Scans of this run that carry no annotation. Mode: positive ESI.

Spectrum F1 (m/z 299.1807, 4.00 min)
111.117=5|123.119=12|128.986=5|181.052=5|185.028=5|186.057=6|195.970=6|205.018=8|
207.023=5|207.969=5|220.041=5|247.968=5|249.105=5|253.059=5|257.249=5|263.131=6|
280.921=5|283.162=6|296.074=9|296.128=5|297.173=9|299.181=100

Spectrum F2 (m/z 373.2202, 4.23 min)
139.976=5|197.012=8|203.034=8|230.069=11|239.143=7|277.926=10|284.997=7|296.705=4|
301.967=7|310.969=6|318.097=12|325.124=7|371.232=8|373.216=100

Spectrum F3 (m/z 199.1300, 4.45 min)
81.029=100|95.086=11|100.038=8|106.993=6|111.050=7|123.090=6|128.956=9|139.071=15|
141.080=10|146.958=7|153.957=9|169.084=17|174.986=7

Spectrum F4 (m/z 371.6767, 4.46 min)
185.963=7|186.002=6|216.865=7|217.962=10|225.097=11|236.932=14|246.123=8|279.123=10|
285.119=11|299.149=13|328.148=8|345.125=6|346.412=13|349.657=10|357.173=13|362.667=17|
363.173=10|368.886=6|371.673=100

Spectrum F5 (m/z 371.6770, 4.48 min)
121.063=11|151.044=10|181.015=19|216.878=15|253.192=10|282.049=7|285.038=7|292.126=10|
294.999=9|299.047=13|311.908=12|312.931=11|314.052=8|327.048=11|328.062=7|328.149=12|
343.082=100|344.084=25|357.088=10|358.096=11|369.257=9|371.679=45

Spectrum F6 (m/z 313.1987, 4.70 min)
105.075=8|123.036=7|123.119=5|156.893=12|181.072=11|192.913=9|196.007=9|220.882=12|
241.026=10|245.011=9|273.125=10|309.059=7|313.199=100

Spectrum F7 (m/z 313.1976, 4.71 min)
123.110=4|140.095=5|140.997=4|158.001=6|159.136=4|165.035=5|173.963=4|216.044=4|
224.007=6|228.906=4|233.010=4|237.115=4|245.152=4|247.957=5|248.009=4|270.781=5|
284.188=4|293.049=8|307.029=4|311.190=5|311.253=7|313.198=100

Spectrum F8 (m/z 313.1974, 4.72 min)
150.990=6|171.981=5|180.021=5|187.052=8|194.988=5|215.120=9|231.929=7|233.019=6|
237.101=6|239.102=5|245.159=6|247.078=5|248.989=5|261.067=5|262.973=6|276.939=7|
278.120=8|284.186=5|284.687=8|286.992=6|311.183=7|313.198=100

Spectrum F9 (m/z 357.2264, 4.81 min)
242.116=8|250.931=8|268.942=8|282.931=10|329.072=6|357.227=100

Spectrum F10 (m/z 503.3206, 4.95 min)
147.058=5|170.052=5|190.882=5|272.960=4|320.953=3|337.919=5|359.974=5|360.048=5|
384.099=3|385.171=3|389.263=3|408.920=3|461.096=5|462.244=3|468.933=4|473.214=3|
476.959=4|483.342=6|483.898=5|500.378=3|501.299=11|503.318=100

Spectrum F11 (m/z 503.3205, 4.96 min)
175.131=3|202.951=2|279.048=3|320.881=2|341.836=2|350.799=3|419.052=2|434.925=2|
442.968=3|452.258=3|453.355=3|474.856=2|475.315=3|480.076=2|483.362=3|487.072=2|
488.982=2|489.026=2|498.367=2|501.309=9|501.382=2|503.320=100

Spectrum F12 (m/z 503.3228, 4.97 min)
114.046=3|196.852=2|233.173=2|299.923=3|313.938=2|349.112=2|358.898=2|367.987=2|
369.006=3|387.941=2|389.938=2|396.463=2|405.934=3|408.881=2|426.828=2|428.865=3|
445.156=3|450.810=3|476.052=3|476.948=2|499.002=3|503.319=100

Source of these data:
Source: Citrus sinensis
MS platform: maXis 4G
Preparation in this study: Leaf tissue extracted with ethanol; LC-MS on a maXis 4G QTOF, plate-based runs with ethanol blanks and pooled QC injections.
This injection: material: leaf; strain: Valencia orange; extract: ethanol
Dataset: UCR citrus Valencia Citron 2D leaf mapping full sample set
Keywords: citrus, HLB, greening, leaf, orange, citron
